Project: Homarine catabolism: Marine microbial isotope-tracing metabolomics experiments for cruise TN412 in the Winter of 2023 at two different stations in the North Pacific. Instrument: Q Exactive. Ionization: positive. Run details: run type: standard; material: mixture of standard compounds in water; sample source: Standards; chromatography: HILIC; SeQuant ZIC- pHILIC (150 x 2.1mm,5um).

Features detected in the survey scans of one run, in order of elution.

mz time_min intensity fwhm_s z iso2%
141.000 10.84 2.0e5 15 - -
72.045 10.84 5.7e4 13 - -
201.076 10.84 5.4e4 11 - -
207.075 10.84 4.3e4 10 - -
219.086 10.84 4.2e4 8 - -
306.026 10.84 3.5e4 8 - -
257.153 10.84 3.4e4 12 - -
297.049 10.84 2.9e4 33 - -
392.287 10.84 2.6e4 10 - -
365.105 10.84 2.5e4 8 - -
391.174 10.85 2.0e5 14 - -
96.045 10.85 1.1e5 18 - -
126.055 10.85 1.0e5 17 - -
291.050 10.85 3.5e4 9 - -
195.088 10.85 3.4e4 37 - -
294.952 10.85 3.2e4 42 - -
406.119 10.85 3.1e4 10 - -
243.095 10.87 5.6e4 14 - -
173.081 10.87 4.6e4 15 - -
105.045 10.87 3.8e4 10 - -
241.068 10.88 1.5e5 12 - -
191.091 10.88 1.4e5 12 - -
176.092 10.88 8.2e4 17 - -
208.118 10.88 7.7e4 10 - -
117.055 10.88 6.9e4 17 - -
204.053 10.88 6.8e4 24 - -
370.046 10.88 6.6e4 13 - -
180.062 10.88 5.7e4 12 - -
142.035 10.88 4.2e4 16 - -
233.112 10.88 3.1e4 20 - -
215.088 10.88 2.7e4 13 - -
84.045 10.90 1.3e5 29 - -
165.051 10.90 6.3e4 17 - -
100.040 10.90 5.7e4 17 - -
430.067 10.90 4.4e4 12 - -
392.177 10.90 4.1e4 9 - -
183.062 10.90 3.7e4 15 - -
236.149 10.90 3.7e4 16 - -
346.098 10.90 3.1e4 7 - -
256.166 10.90 2.9e4 36 - -
